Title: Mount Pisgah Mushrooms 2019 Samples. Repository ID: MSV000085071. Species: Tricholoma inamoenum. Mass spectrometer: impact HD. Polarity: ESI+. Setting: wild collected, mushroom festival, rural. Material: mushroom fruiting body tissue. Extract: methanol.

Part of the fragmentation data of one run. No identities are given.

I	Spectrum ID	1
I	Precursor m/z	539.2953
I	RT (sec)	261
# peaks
104.078;1
184.052;3
194.099;1
209.097;3
261.094;1
349.161;1
355.177;2
367.172;2
433.281;1
449.284;5
450.285;2
521.283;3
522.286;3
523.293;2
536.326;12
536.399;1
537.281;19
539.296;100

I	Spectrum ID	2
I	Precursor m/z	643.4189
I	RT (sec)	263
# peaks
140.045;1
166.039;1
293.194;1
317.204;1
333.193;100
334.196;21
335.210;22
336.212;5
353.203;1
367.169;2
641.367;2

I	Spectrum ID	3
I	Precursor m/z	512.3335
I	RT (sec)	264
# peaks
123.055;3
151.051;2
159.059;2
173.076;2
230.137;3
394.231;2
422.264;2
423.260;2
424.278;2
445.270;3
462.295;15
463.295;6
476.310;4
477.313;2
494.322;100
495.326;37
496.329;7
512.331;6

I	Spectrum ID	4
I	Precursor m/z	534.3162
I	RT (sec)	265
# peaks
109.036;7
119.059;5
123.055;6
125.033;8
141.067;10
151.053;6
157.077;5
173.111;6
175.126;5
184.055;8
247.123;5
449.277;7
479.275;7
495.267;5
513.352;14
531.362;45
532.366;27
534.315;100

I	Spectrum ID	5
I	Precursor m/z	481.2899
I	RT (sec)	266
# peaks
107.056;2
119.058;1
123.052;2
135.092;1
151.053;1
159.059;1
159.094;2
173.110;2
175.090;1
213.112;1
390.230;1
391.238;1
444.285;1
447.245;1
462.294;25
463.296;9
464.303;2
481.287;100

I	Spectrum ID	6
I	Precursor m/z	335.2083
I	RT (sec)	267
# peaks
98.946;4
107.061;6
117.044;3
131.061;5
133.040;4
133.076;3
145.076;5
148.990;3
155.059;3
163.088;5
182.086;3
183.014;4
204.088;3
232.192;6
241.139;4
317.204;3
333.190;10
335.208;100

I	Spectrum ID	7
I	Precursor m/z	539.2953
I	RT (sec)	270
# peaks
184.053;1
429.252;1
519.267;1
521.286;1
522.278;1
523.302;1
536.330;1
537.279;28
539.295;100

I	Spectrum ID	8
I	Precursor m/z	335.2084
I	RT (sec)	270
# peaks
79.022;3
133.080;2
140.089;2
143.062;3
147.090;2
157.081;2
159.095;3
160.032;2
207.083;2
216.099;2
231.072;3
232.183;2
251.111;2
269.094;3
287.103;4
333.160;3
333.192;12
335.208;100

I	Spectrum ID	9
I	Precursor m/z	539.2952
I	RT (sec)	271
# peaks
105.042;1
107.056;1
124.971;1
184.053;3
201.082;1
351.172;1
378.286;1
463.279;1
483.296;1
493.289;1
519.266;1
521.287;1
536.269;1
536.331;1
536.374;1
537.279;49
537.381;1
539.295;100

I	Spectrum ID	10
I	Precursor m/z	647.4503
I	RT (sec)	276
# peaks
331.177;14
332.180;12
333.183;2
335.208;100
336.212;23
337.219;5

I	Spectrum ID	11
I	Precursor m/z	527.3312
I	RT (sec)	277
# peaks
149.072;1
153.032;1
191.049;1
397.227;1
417.290;1
435.212;1
493.254;1
524.304;5
525.315;55
527.331;100

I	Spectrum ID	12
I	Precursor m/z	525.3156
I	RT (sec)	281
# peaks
337.262;5
338.267;3
415.276;1
418.233;1
521.282;1
522.287;28
523.292;11
525.315;100

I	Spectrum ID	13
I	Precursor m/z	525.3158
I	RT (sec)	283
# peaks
88.009;1
95.057;1
98.955;1
154.987;1
172.999;2
263.221;1
337.263;9
338.267;4
350.259;1
351.261;1
415.273;1
522.285;1
523.301;13
525.316;100

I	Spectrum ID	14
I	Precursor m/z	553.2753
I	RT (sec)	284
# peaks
109.073;13
124.014;22
147.093;12
149.072;9
176.070;12
374.293;12
375.296;12
392.308;10
393.307;13
411.320;20
423.214;16
491.284;10
509.287;42
510.286;23
512.335;10
551.286;28
551.408;12
553.275;100

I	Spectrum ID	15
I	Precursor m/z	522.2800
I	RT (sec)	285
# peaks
81.039;5
88.009;12
95.056;8
98.955;13
106.021;5
109.073;5
121.075;4
123.090;4
135.092;3
154.987;16
172.999;19
245.211;4
263.222;11
337.263;100
338.266;27
339.269;3
350.259;14
351.262;3

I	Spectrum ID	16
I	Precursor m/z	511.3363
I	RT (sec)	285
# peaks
119.060;1
133.074;1
145.078;1
171.093;1
314.133;1
325.167;2
409.231;1
425.228;1
427.237;4
493.250;1
495.270;1
508.299;1
509.189;1
509.284;75
511.335;100

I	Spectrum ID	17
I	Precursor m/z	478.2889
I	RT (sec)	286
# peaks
95.056;12
123.054;14
135.055;7
143.062;9
151.052;25
157.078;10
159.058;22
161.073;10
171.095;9
185.112;9
189.107;7
199.092;14
213.109;24
337.263;22
395.214;17
437.261;9
461.263;100
462.267;28

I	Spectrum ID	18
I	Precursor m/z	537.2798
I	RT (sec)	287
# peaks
113.068;1
123.054;1
141.066;4
379.179;3
380.183;1
455.166;1
457.183;1
463.272;1
473.180;1
475.194;1
519.269;11
520.273;4
521.276;1
535.262;2
537.280;100

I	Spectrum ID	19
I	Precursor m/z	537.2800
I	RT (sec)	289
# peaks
351.183;1
367.247;1
378.172;1
379.178;3
380.181;1
411.244;1
463.278;1
481.291;1
519.268;12
520.272;4
521.280;1
522.285;1
535.266;2
537.279;100

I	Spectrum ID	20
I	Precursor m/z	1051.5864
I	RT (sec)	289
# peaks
525.314;7
526.319;2
535.266;2
537.280;100
538.283;31
539.292;13
540.297;3
541.306;2
551.261;2

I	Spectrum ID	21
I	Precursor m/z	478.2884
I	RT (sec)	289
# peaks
81.038;5
93.040;4
95.056;8
98.956;3
105.042;3
107.058;4
109.074;6
121.074;4
123.090;4
133.076;3
154.988;4
172.997;4
263.222;4
306.267;25
307.270;5
337.263;100
338.266;28
461.262;5

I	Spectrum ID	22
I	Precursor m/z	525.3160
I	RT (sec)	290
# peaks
86.066;2
87.069;1
95.058;1
104.079;6
105.082;3
106.083;1
124.974;1
184.053;23
185.055;11
186.057;8
337.266;1
338.270;1
423.208;1
504.332;2
507.305;1
522.343;6
523.299;28
525.316;100

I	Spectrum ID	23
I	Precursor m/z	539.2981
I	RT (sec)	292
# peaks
104.079;2
146.958;1
157.077;1
337.265;1
429.255;1
445.267;1
463.278;2
483.244;5
484.251;1
519.267;1
521.284;1
522.288;1
537.280;11
539.295;100

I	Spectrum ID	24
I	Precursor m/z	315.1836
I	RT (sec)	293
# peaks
129.043;5
131.060;5
145.041;7
147.057;8
149.072;5
157.042;5
159.095;4
171.059;13
173.074;6
175.090;5
187.091;100
188.095;11
199.093;13
209.112;5
213.109;13
227.125;5
271.191;6
315.184;12

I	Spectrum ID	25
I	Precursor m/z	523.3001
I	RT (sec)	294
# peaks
184.052;1
270.122;1
279.129;1
520.290;1
520.792;1
521.295;1
523.300;100

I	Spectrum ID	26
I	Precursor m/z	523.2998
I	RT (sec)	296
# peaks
184.053;1
381.196;1
413.261;1
423.207;1
521.288;1
523.299;100

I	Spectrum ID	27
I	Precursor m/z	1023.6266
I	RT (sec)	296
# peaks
521.281;2
523.300;100
524.303;30
525.314;24
526.318;7
527.327;2

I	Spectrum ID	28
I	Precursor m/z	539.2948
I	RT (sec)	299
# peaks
107.058;1
119.058;1
149.073;1
180.124;1
195.081;1
319.212;1
379.179;1
429.251;1
457.236;1
519.270;5
520.272;2
521.287;13
522.289;4
523.294;2
524.317;1
536.274;3
537.279;36
539.295;100

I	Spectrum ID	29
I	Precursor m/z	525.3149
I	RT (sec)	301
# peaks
184.052;1
381.194;1
413.261;1
415.277;1
435.289;1
522.287;2
523.299;45
525.315;100

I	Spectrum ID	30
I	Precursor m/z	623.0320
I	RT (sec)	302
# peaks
289.931;6
331.942;9
351.950;5
353.946;4
393.962;16
413.967;10
415.964;10
455.984;12
475.988;12
477.984;31
540.003;77
541.005;8
558.013;26
601.422;5
623.031;100

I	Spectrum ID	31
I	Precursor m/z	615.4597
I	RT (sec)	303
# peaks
301.201;14
302.205;3
319.213;100
320.216;22
321.218;2

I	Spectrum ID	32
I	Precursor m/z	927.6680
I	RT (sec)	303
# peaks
317.167;31
318.171;6
335.179;100
336.183;20
337.183;3
341.195;14
353.190;93
354.193;18
355.195;3
371.201;11
521.284;6
595.403;37
596.406;15
597.411;3
613.413;21
614.415;8
631.425;19
632.427;7

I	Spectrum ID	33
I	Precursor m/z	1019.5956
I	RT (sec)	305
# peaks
445.268;3
446.271;1
447.283;1
463.278;2
465.295;7
466.299;2
481.289;1
483.306;8
484.309;3
517.383;1
520.357;2
521.284;41
522.287;12
523.300;100
524.303;26
525.309;5

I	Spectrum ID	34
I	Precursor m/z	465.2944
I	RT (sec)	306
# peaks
107.057;26
119.058;23
131.061;22
145.077;32
147.093;23
157.078;29
159.093;27
161.072;33
171.095;28
173.074;21
173.111;23
183.096;20
187.092;21
213.109;23
219.119;30
445.269;30
447.282;35
465.295;100

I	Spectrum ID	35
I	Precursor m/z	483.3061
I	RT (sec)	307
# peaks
107.057;52
119.058;51
121.075;51
133.076;70
145.077;75
147.093;72
157.078;53
159.094;73
161.073;65
171.095;57
173.075;75
173.111;74
189.107;53
201.108;66
215.125;59
219.120;51
447.282;72
465.295;100

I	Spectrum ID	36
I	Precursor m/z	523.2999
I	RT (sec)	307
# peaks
184.052;1
413.258;1
505.288;2
521.284;4
523.300;100

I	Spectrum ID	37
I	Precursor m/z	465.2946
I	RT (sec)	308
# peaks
119.058;28
121.074;29
145.079;39
147.091;31
149.108;27
157.078;26
159.094;32
161.074;25
161.109;22
171.094;23
173.073;24
173.110;41
185.112;32
187.091;32
199.129;35
219.120;27
449.298;22
465.295;100

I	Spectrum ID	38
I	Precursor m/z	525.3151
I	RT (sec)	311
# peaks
161.074;1
415.274;1
445.269;1
463.280;2
464.282;1
505.290;1
507.306;1
508.307;1
522.288;1
523.299;16
525.316;100

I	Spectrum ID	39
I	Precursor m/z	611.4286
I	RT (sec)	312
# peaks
159.096;1
251.162;2
317.197;100
318.201;17
319.206;2
377.311;14
378.315;4

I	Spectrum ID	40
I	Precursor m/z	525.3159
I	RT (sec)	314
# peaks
317.200;1
415.276;1
507.301;2
508.309;1
522.286;1
523.300;19
525.316;100

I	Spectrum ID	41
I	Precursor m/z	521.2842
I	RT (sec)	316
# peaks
362.175;1
363.184;3
364.188;1
503.273;11
504.277;4
505.280;1
521.284;100

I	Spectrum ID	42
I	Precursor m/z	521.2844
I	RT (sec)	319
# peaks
184.054;1
335.186;1
362.178;1
363.183;3
364.186;1
440.271;1
465.290;1
466.297;1
503.273;12
504.277;5
505.285;1
521.284;100

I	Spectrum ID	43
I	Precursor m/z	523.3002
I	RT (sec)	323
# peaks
505.289;5
506.292;2
521.285;2
523.300;100

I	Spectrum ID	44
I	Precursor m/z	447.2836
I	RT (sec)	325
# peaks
121.038;22
131.059;20
133.075;20
135.092;18
145.077;33
157.078;20
159.058;99
159.093;20
161.074;50
173.074;100
173.111;20
185.075;51
187.091;44
199.091;46
201.107;65
213.109;21
215.125;28
447.284;41

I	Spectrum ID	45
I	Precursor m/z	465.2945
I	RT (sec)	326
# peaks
109.073;32
119.058;28
123.054;27
133.076;33
143.061;44
145.076;56
147.093;29
157.078;29
159.094;32
161.072;61
171.096;30
173.076;35
173.110;33
187.090;37
219.119;29
447.281;50
463.296;59
465.294;100

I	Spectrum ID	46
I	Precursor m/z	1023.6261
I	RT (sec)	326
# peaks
505.286;2
507.305;100
508.307;36
509.316;18
510.321;5
511.336;25
512.338;7
513.352;5
514.357;2
519.268;6
520.269;3
521.280;3
523.301;86
524.303;24
525.309;8
537.280;34
538.284;10
539.287;2

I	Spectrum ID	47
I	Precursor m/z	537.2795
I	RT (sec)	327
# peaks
133.000;1
207.080;1
395.213;1
405.232;10
406.237;3
407.212;25
408.214;7
409.220;1
451.238;1
475.277;6
476.281;2
479.237;1
493.288;51
494.292;17
495.294;3
519.268;3
520.270;1
537.279;100

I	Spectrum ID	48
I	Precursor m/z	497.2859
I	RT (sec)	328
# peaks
107.058;12
109.073;13
123.055;12
125.032;18
133.076;13
153.030;14
157.078;11
159.094;11
161.111;11
171.095;11
183.098;12
187.122;11
245.139;16
299.187;11
313.203;12
481.292;14
494.326;76
495.339;100

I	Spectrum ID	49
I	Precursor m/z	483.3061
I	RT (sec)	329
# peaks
107.057;49
119.059;45
125.034;52
133.076;82
135.056;55
145.077;58
147.093;53
157.078;75
159.094;54
161.074;44
171.095;48
173.110;44
187.091;48
203.087;100
205.103;57
233.137;56
299.187;45
447.284;53

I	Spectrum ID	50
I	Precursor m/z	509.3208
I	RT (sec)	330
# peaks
121.076;1
131.059;2
159.095;2
187.127;1
195.093;1
212.135;1
449.292;1
465.291;1
467.308;55
468.313;16
469.319;3
470.315;1
477.287;1
495.303;1
506.300;2
507.262;1
507.316;11
509.321;100

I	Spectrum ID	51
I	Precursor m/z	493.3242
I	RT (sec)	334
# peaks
107.059;1
133.003;1
135.092;1
147.094;1
171.097;1
255.119;1
270.182;1
283.193;1
337.205;2
365.198;7
366.205;3
380.223;2
391.216;3
392.221;1
409.228;24
410.231;5
491.311;7
493.324;100

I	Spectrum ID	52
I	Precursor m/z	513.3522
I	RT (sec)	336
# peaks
86.065;2
105.044;3
120.053;4
121.074;3
125.071;3
233.137;2
256.248;3
257.137;3
283.248;3
477.301;4
493.322;3
495.339;47
496.343;14
509.324;2
510.324;100
511.204;3
511.331;84
513.350;35

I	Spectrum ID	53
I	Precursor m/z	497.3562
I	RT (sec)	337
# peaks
245.171;1
257.137;1
409.232;1
461.333;2
462.336;1
479.345;34
480.347;12
481.354;1
494.287;1
494.328;1
495.340;8
497.355;100

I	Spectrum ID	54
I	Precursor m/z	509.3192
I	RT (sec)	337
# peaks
171.092;1
221.096;4
333.231;2
349.160;1
399.270;2
419.254;2
420.250;1
449.301;1
465.293;3
466.287;1
467.306;7
468.309;2
477.297;5
495.338;5
506.301;2
506.349;2
507.304;66
509.320;100

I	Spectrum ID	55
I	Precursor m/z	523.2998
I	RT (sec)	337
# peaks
105.043;3
107.055;2
161.105;2
184.054;3
217.073;2
249.143;2
333.229;3
334.228;2
365.197;3
413.260;3
465.292;4
483.296;2
497.319;3
505.296;3
520.345;14
521.287;29
521.349;10
523.299;100

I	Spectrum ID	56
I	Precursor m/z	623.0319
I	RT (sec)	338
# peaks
269.921;5
331.944;9
349.157;6
351.950;6
393.964;15
413.972;12
415.967;13
455.983;15
475.989;22
476.992;4
477.983;31
540.003;99
541.006;10
558.015;29
623.031;100

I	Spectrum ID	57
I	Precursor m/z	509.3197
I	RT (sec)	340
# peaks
81.038;1
147.092;1
181.063;1
399.276;2
467.310;2
468.307;1
507.305;16
509.319;100

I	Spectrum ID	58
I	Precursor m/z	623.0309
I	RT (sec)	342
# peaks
289.932;6
311.932;4
331.944;10
351.952;7
373.958;4
393.964;14
413.971;9
415.966;11
455.981;17
457.977;5
475.988;15
477.984;37
478.990;4
540.004;93
541.006;13
558.016;30
623.031;100

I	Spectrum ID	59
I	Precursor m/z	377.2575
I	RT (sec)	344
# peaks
91.022;3
95.056;4
105.042;4
130.976;16
148.990;4
157.078;6
159.093;3
161.109;3
166.999;3
206.106;3
211.131;3
251.162;6
319.182;4
337.197;14
338.197;4
377.257;100

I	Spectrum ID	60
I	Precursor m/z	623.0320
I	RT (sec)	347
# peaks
289.929;5
331.943;10
351.952;6
393.961;16
413.969;10
415.961;9
455.984;16
457.976;4
475.989;18
477.986;30
540.004;91
541.006;10
558.016;31
623.032;100
